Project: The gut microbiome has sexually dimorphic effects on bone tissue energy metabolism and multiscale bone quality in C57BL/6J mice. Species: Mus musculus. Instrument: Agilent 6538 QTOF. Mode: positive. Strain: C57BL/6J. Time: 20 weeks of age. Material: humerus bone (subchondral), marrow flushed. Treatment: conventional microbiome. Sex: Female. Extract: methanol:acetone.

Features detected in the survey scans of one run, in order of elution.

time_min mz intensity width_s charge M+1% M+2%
7.73 292.875 2.3e3 22 - - -
7.73 124.311 1.4e3 14 - - -
7.75 131.959 2.6e3 18 - - -
7.77 288.918 2.5e3 184 - - -
7.77 215.119 1.8e3 25 - - -
7.77 371.259 1.8e3 20 - - -
7.77 787.665 1.7e3 16 - - -
7.80 120.964 4.5e3 7 - - -
7.80 122.141 1.5e3 27 - - -
7.82 220.880 4.4e3 54 - - -
7.82 206.885 2.3e3 46 - - -
7.82 413.261 1.9e3 23 - - -
7.84 231.905 6.6e3 93 - - -
7.84 110.067 6.1e3 65 - - -
7.84 178.884 4.5e3 61 - - -
7.84 116.947 2.7e3 31 - - -
7.84 226.152 2.6e3 52 - - -
7.86 126.089 2.1e3 23 - - -
7.89 120.933 6.6e3 23 - - -
7.89 484.256 6.1e3 7 - - -
7.89 714.394 4.0e3 5 - - -
7.89 318.871 3.7e3 54 - - -
7.89 160.947 2.1e3 35 - - -
7.91 102.937 2.5e3 113 - - -
7.93 108.957 4.4e3 26 - - -
7.93 193.923 2.5e3 8 - - -
7.93 282.902 2.1e3 64 - - -
7.95 102.923 3.7e3 23 - - -
7.95 223.030 3.2e3 19 - - -
8.00 245.013 4.4e3 29 - - -
8.00 453.164 1.7e3 15 - - -
8.02 111.940 6.8e3 29 - - -
8.02 130.998 1.6e3 10 - - -
8.05 131.959 2.3e3 50 - - -
8.05 308.841 1.6e3 18 - - -
8.05 222.854 1.4e3 15 - - -
8.05 124.295 1.2e3 12 - - -
8.07 117.957 2.1e3 22 - - -
8.07 324.886 1.7e3 18 - - -
8.09 120.964 5.0e3 29 - - -
8.09 197.886 2.2e3 10 - - -
8.09 118.964 1.6e3 18 - - -
8.11 115.956 6.5e3 56 - - -
8.11 160.982 4.3e3 127 - - -
8.11 161.977 2.3e3 19 - - -
8.14 141.957 5.2e3 10 - - -
8.14 205.905 4.0e3 131 - - -
8.14 164.925 1.8e3 20 - - -
8.14 124.183 1.7e3 10 - - -
8.16 166.133 2.5e3 10 - - -
8.16 124.237 1.4e3 16 - - -
8.18 111.943 5.9e3 49 - - -
8.18 104.954 1.8e3 22 - - -
8.18 124.318 1.2e3 10 - - -
8.23 141.953 6.2e3 93 - - -
8.23 139.100 3.0e3 19 - - -
8.23 124.291 1.3e3 8 - - -
8.32 141.957 6.4e3 27 - - -
8.32 108.957 5.0e3 132 - - -
8.32 124.163 2.4e3 11 - - -
8.34 201.883 2.4e3 94 - - -
8.34 437.183 1.8e3 12 - - -
8.34 144.927 1.6e3 30 - - -
8.34 124.229 1.4e3 7 - - -
8.34 285.276 1.3e3 12 - - -
8.39 248.893 2.9e3 116 - - -
8.39 116.947 2.5e3 19 - - -
8.41 184.883 2.7e3 33 - - -
8.41 215.119 2.5e3 110 - - -
8.43 526.298 2.8e3 5 3 86 -
8.43 243.893 1.2e3 11 - - -
8.45 175.915 4.2e3 192 - - -
8.45 104.954 2.0e3 8 - - -
8.45 124.264 1.4e3 12 - - -
8.48 109.987 2.4e3 252 - - -
8.48 197.886 1.8e3 14 - - -
8.48 213.886 1.6e3 10 - - -
8.50 226.152 1.8e3 14 - - -
8.50 122.141 1.3e3 22 - - -
8.52 115.975 6.0e3 178 - - -
8.52 236.851 3.2e3 61 - - -
8.52 178.884 2.8e3 26 - - -
8.52 160.947 2.0e3 33 - - -
8.54 107.947 5.9e3 196 - - -
8.54 144.990 1.1e3 8 - - -
8.57 113.939 3.9e3 83 - - -
8.57 124.229 1.6e3 16 - - -
8.57 282.897 1.4e3 16 - - -
8.59 540.975 3.9e3 5 - - -
8.59 246.857 1.8e3 121 - - -
8.59 159.965 1.6e3 34 - - -
8.61 120.968 5.5e3 37 - - -
8.61 100.928 3.3e3 106 - - -
8.61 245.095 1.6e3 10 - - -
8.64 175.118 1.8e3 14 - - -
8.66 226.158 1.9e3 11 - - -
8.68 116.951 2.0e3 15 - - -
8.68 118.964 1.5e3 11 - - -
8.68 102.053 1.5e3 19 - - -
8.70 152.901 4.2e3 146 - - -
8.70 136.057 3.0e3 49 - - -
8.70 158.959 2.1e3 29 - - -
8.73 139.117 2.1e3 46 - - -
8.73 150.933 1.3e3 15 - - -
8.73 734.557 9.6e2 7 - - -
8.75 120.964 5.0e3 12 - - -
8.75 217.103 4.6e3 90 - - -
8.75 104.954 1.6e3 11 - - -
8.75 126.997 1.3e3 16 - - -
8.77 555.650 2.7e3 5 - - -
8.77 220.860 2.4e3 65 - - -
8.77 120.903 2.3e3 19 - - -
8.77 220.932 1.6e3 18 - - -
8.79 124.334 1.1e3 8 - - -
8.82 272.873 1.5e3 20 - - -
8.82 193.972 1.3e3 11 - - -
8.84 116.947 2.4e3 40 - - -
8.84 112.976 1.8e3 23 - - -
8.84 114.088 1.3e3 16 - - -
8.84 123.027 1.1e3 29 - - -
8.86 123.007 2.4e3 234 - - -
8.86 1559.910 1.7e3 262 - - -
8.89 123.962 6.7e3 214 - - -
8.89 193.928 3.9e3 104 - - -
8.89 126.089 1.8e3 48 - - -
8.93 571.976 6.3e3 7 3 84 -
8.93 295.188 1.9e3 44 - - -
8.93 149.935 1.5e3 12 - - -
8.95 221.874 1.8e3 23 - - -
8.95 245.133 1.2e3 12 - - -
8.98 111.965 1.6e3 44 - - -
8.98 126.997 1.5e3 22 - - -
8.98 124.315 1.2e3 8 - - -
9.00 158.946 2.2e3 57 - - -
9.02 100.939 1.7e3 10 - - -
9.02 160.947 1.4e3 19 - - -
9.04 144.923 1.6e3 11 - - -
9.07 172.856 1.7e3 26 - - -
9.07 118.964 1.7e3 14 - - -
9.07 159.965 1.6e3 29 - - -
9.07 132.063 1.4e3 11 - - -
9.09 586.649 5.1e3 5 3 80 -
9.09 110.941 3.8e3 206 - - -
9.09 584.999 2.1e3 5 - - -
9.09 175.118 1.6e3 25 - - -
9.13 200.852 1.2e3 15 - - -
9.16 124.222 1.4e3 11 - - -
9.18 226.152 2.1e3 87 - - -
9.18 124.175 1.4e3 23 - - -
9.18 232.886 1.3e3 19 - - -
9.20 134.891 5.1e3 176 - - -
9.20 113.939 3.4e3 41 - - -
9.20 213.886 1.8e3 53 - - -
9.23 220.932 1.8e3 16 - - -
9.23 149.935 1.7e3 11 - - -
9.25 104.104 6.4e3 14 - - -
9.25 601.329 3.8e3 7 3 100 -
9.25 258.107 2.7e3 10 - - -
9.25 245.095 1.9e3 12 - - -
9.25 131.959 1.4e3 23 - - -
9.25 118.964 1.3e3 10 - - -
9.25 437.183 1.2e3 7 - - -
9.27 305.154 2.2e3 124 - - -
9.27 102.053 1.9e3 15 - - -
9.27 124.160 1.8e3 7 - - -
9.27 221.874 1.4e3 23 - - -
9.29 125.960 1.7e3 12 - - -
9.29 353.263 1.4e3 10 - - -
9.29 272.873 1.3e3 38 - - -
9.29 1221.973 1.2e3 15 - - -
9.32 120.964 5.0e3 12 - - -
9.32 115.956 4.4e3 10 - - -
9.34 132.899 1.6e3 38 - - -
9.34 124.210 1.3e3 30 - - -
9.41 120.968 5.0e3 18 - - -
9.41 115.960 4.6e3 33 - - -
9.41 616.001 3.3e3 7 - - -
9.41 124.229 1.3e3 12 - - -
9.43 161.977 1.9e3 56 - - -
9.43 194.932 1.2e3 27 - - -
9.43 122.141 1.1e3 40 - - -
9.45 256.902 1.9e3 69 - - -
9.45 241.877 1.9e3 110 - - -
9.45 124.284 1.3e3 12 - - -
9.50 128.948 2.7e3 8 - - -
9.50 220.932 1.5e3 14 - - -
9.50 104.954 1.3e3 16 - - -
9.50 111.965 1.3e3 7 - - -
9.50 234.902 1.3e3 16 - - -
9.50 124.291 1.2e3 12 - - -
9.52 295.188 1.5e3 188 - - -
9.54 200.852 1.9e3 48 - - -
9.54 197.891 1.4e3 22 - - -
9.54 142.945 1.2e3 18 - - -
9.57 126.961 5.2e3 48 - - -
9.57 120.964 5.2e3 19 - - -
9.57 193.923 3.6e3 25 - - -
9.57 630.675 2.7e3 7 - - -
9.57 124.163 1.8e3 18 - - -
9.57 629.025 1.6e3 5 - - -
9.59 124.260 1.4e3 14 - - -
9.61 158.959 1.5e3 27 - - -
9.63 102.940 1.8e3 26 - - -
9.63 243.936 1.2e3 7 - - -
9.63 123.027 1.2e3 22 - - -
9.66 108.961 4.1e3 10 - - -
9.66 120.907 1.5e3 15 - - -
9.66 139.117 1.5e3 10 - - -
9.66 133.964 1.4e3 25 - - -
9.66 243.888 1.3e3 11 - - -
9.66 124.361 9.1e2 12 - - -
9.68 217.103 5.2e3 22 - - -
9.68 125.960 1.6e3 10 - - -
9.68 124.191 1.1e3 30 - - -
9.70 204.889 3.0e3 12 - - -
9.70 139.104 2.5e3 90 - - -
9.73 100.939 2.0e3 10 - - -
9.73 158.946 1.6e3 27 - - -
9.73 149.935 1.1e3 8 - - -
9.75 110.974 1.6e3 14 - - -
9.75 130.998 1.4e3 31 - - -
9.75 126.997 1.3e3 8 - - -
9.77 148.110 2.6e3 56 - - -
9.77 104.951 1.1e3 25 - - -
9.79 262.918 1.5e3 30 - - -
9.82 117.957 1.5e3 15 - - -
9.82 193.972 1.2e3 20 - - -
9.84 111.940 4.7e3 26 - - -
9.84 140.915 2.3e3 40 - - -
9.84 121.086 1.9e3 63 - - -
9.84 220.932 1.7e3 53 - - -
9.84 139.121 1.3e3 16 - - -
9.84 124.183 1.2e3 12 - - -
9.86 102.053 2.0e3 37 - - -
9.88 120.968 5.8e3 19 - - -
9.91 193.928 3.8e3 30 - - -
9.91 138.961 1.0e3 14 - - -
9.93 113.935 2.7e3 30 - - -
9.93 175.118 1.5e3 22 - - -
9.95 116.947 1.9e3 37 - - -
9.95 126.089 1.4e3 11 - - -
10.00 141.953 3.8e3 25 - - -
10.00 126.993 1.4e3 12 - - -
10.00 131.959 1.3e3 23 - - -
10.00 139.117 1.3e3 16 - - -
10.00 149.935 1.3e3 10 - - -
10.02 193.923 2.5e3 8 - - -
10.04 220.860 1.7e3 7 - - -
10.04 125.960 1.4e3 18 - - -
10.04 245.095 1.4e3 44 - - -
10.07 113.939 2.4e3 29 - - -
10.07 512.027 1.3e3 7 - - -
10.07 262.918 1.3e3 5 - - -
10.09 111.940 3.9e3 10 - - -
10.09 102.940 2.3e3 25 - - -
10.09 130.155 1.8e3 83 - - -
10.09 110.956 1.4e3 33 - - -
10.09 353.263 1.3e3 16 - - -
10.11 117.957 1.6e3 10 - - -
10.13 104.104 1.9e3 60 - - -
10.13 301.134 1.3e3 30 - - -
10.16 141.933 1.4e3 52 - - -
10.16 243.888 1.4e3 14 - - -
10.16 132.063 1.1e3 10 - - -
10.16 194.932 1.1e3 8 - - -
10.16 122.141 1.1e3 22 - - -
10.18 197.886 1.5e3 15 - - -
10.18 124.299 1.0e3 10 - - -
10.20 141.957 3.2e3 8 - - -
10.20 158.946 1.5e3 14 - - -
10.20 132.899 1.3e3 20 - - -
10.20 226.158 1.2e3 12 - - -
10.20 124.280 9.4e2 12 - - -
10.22 213.886 2.2e3 22 - - -
10.25 133.072 1.5e3 11 - - -
10.27 128.960 2.3e3 40 - - -
10.27 272.873 1.3e3 30 - - -
10.27 124.175 1.2e3 18 - - -
10.27 124.229 1.0e3 10 - - -
10.29 204.889 2.6e3 15 - - -
10.32 217.097 4.9e3 11 - - -
10.32 157.891 1.1e3 10 - - -
10.36 245.133 1.4e3 19 - - -
10.36 172.861 1.3e3 34 - - -
10.38 162.123 2.1e3 142 - - -
10.38 166.133 1.9e3 12 - - -
10.38 226.152 1.5e3 16 - - -
10.38 148.906 1.3e3 40 - - -
10.38 214.838 1.1e3 12 - - -
10.41 193.928 2.9e3 65 - - -
10.41 113.935 2.0e3 26 - - -
10.41 128.948 1.7e3 14 - - -
10.41 194.932 1.2e3 11 - - -
10.41 198.121 1.0e3 40 - - -
10.43 161.977 1.6e3 14 - - -
10.43 125.960 1.5e3 20 - - -
10.43 122.080 1.1e3 12 - - -
10.47 285.276 1.8e3 20 - - -
10.47 213.881 1.7e3 19 - - -
10.50 166.128 2.2e3 37 - - -
10.50 193.972 1.5e3 15 - - -
10.50 200.852 1.3e3 10 - - -
10.52 108.957 4.2e3 54 - - -
10.54 120.968 4.7e3 41 - - -
10.54 243.936 1.3e3 50 - - -
10.54 116.106 9.7e2 12 - - -
10.57 102.940 2.1e3 19 - - -
10.57 124.163 1.4e3 11 - - -
10.57 132.063 1.4e3 33 - - -
10.59 161.106 1.5e3 11 - - -
10.61 193.923 2.5e3 11 - - -
10.61 126.997 1.6e3 68 - - -
10.61 243.888 1.4e3 8 - - -
10.63 105.940 1.9e3 8 - - -
10.63 126.089 1.3e3 18 - - -
10.63 158.972 1.3e3 16 - - -
10.63 245.133 1.1e3 16 - - -
10.66 141.953 3.6e3 41 - - -
10.66 177.950 1.4e3 10 - - -
10.66 124.264 9.1e2 11 - - -
10.68 124.160 1.5e3 14 - - -
10.68 118.964 1.2e3 14 - - -
10.68 124.253 9.7e2 14 - - -
10.70 285.271 2.1e3 18 - - -
10.70 213.886 1.9e3 49 - - -
10.72 102.053 1.7e3 22 - - -
10.72 241.877 1.5e3 52 - - -
10.72 111.965 1.1e3 15 - - -
10.75 113.939 2.2e3 16 - - -
10.75 200.852 1.3e3 5 - - -
10.75 246.857 1.2e3 14 - - -
10.75 297.164 8.6e2 12 - - -
10.77 243.936 1.3e3 23 - - -
10.77 124.295 8.1e2 12 - - -
10.77 1521.952 7.4e2 10 - - -
10.79 111.943 3.6e3 59 - - -
10.79 115.960 3.4e3 11 - - -
10.79 166.133 2.0e3 19 - - -
10.79 124.986 1.4e3 15 - - -
10.79 123.054 1.3e3 19 - - -
10.81 217.097 4.1e3 14 - - -
10.81 102.123 1.8e3 11 - - -
10.81 125.960 1.2e3 8 - - -
10.86 217.103 4.4e3 114 - - -
10.86 113.935 1.7e3 10 - - -
10.86 124.214 9.1e2 11 - - -
10.88 301.134 1.6e3 29 - - -
10.88 124.245 8.0e2 8 - - -
10.91 200.852 1.6e3 26 - - -
10.91 289.119 1.6e3 14 - - -
10.91 110.974 1.4e3 15 - - -
10.91 197.910 1.3e3 11 - - -
10.91 245.095 1.3e3 34 - - -
10.91 289.155 1.1e3 8 - - -
10.93 124.163 1.4e3 12 - - -
10.93 243.888 1.3e3 8 - - -
10.93 131.959 8.4e2 8 - - -
10.95 126.961 3.4e3 35 - - -
10.95 114.088 1.0e3 11 - - -
10.97 120.968 3.5e3 12 - - -
10.97 305.154 1.9e3 68 - - -
11.00 141.957 3.2e3 19 - - -
11.02 100.074 1.7e3 15 - - -
11.02 139.117 1.3e3 19 - - -
11.02 215.124 1.2e3 12 - - -
11.04 157.886 1.6e3 26 - - -
11.04 161.977 1.4e3 23 - - -
11.09 102.940 1.5e3 20 - - -
11.09 104.104 1.4e3 25 - - -
11.11 111.943 2.5e3 10 - - -
11.11 193.923 2.1e3 20 - - -
11.11 126.089 1.2e3 22 - - -
11.11 437.190 1.2e3 23 - - -
11.11 158.976 1.1e3 14 - - -
11.11 133.072 9.0e2 10 - - -
11.13 158.946 1.5e3 14 - - -
11.13 124.160 1.4e3 12 - - -
11.16 193.904 1.2e3 12 - - -
11.16 197.891 9.8e2 35 - - -
11.18 102.127 2.7e3 50 - - -
11.18 124.194 6.8e2 12 - - -
11.20 285.276 2.2e3 46 - - -
11.22 324.886 1.2e3 26 - - -
11.25 126.965 3.4e3 10 - - -
11.25 161.981 1.4e3 10 - - -
11.25 301.134 1.2e3 7 - - -
11.27 243.888 1.4e3 26 - - -
11.29 226.152 1.6e3 19 - - -
11.29 132.899 1.4e3 41 - - -
11.31 142.945 1.9e3 29 - - -
11.31 305.154 1.6e3 16 - - -
11.31 126.062 1.2e3 11 - - -
11.31 289.119 9.8e2 12 - - -
11.38 193.923 2.6e3 15 - - -
11.38 289.155 1.1e3 10 - - -
11.38 158.066 9.0e2 12 - - -
11.41 220.932 1.3e3 19 - - -
11.41 128.948 1.3e3 18 - - -
11.41 161.101 9.4e2 5 - - -
11.43 174.148 2.4e3 8 - - -
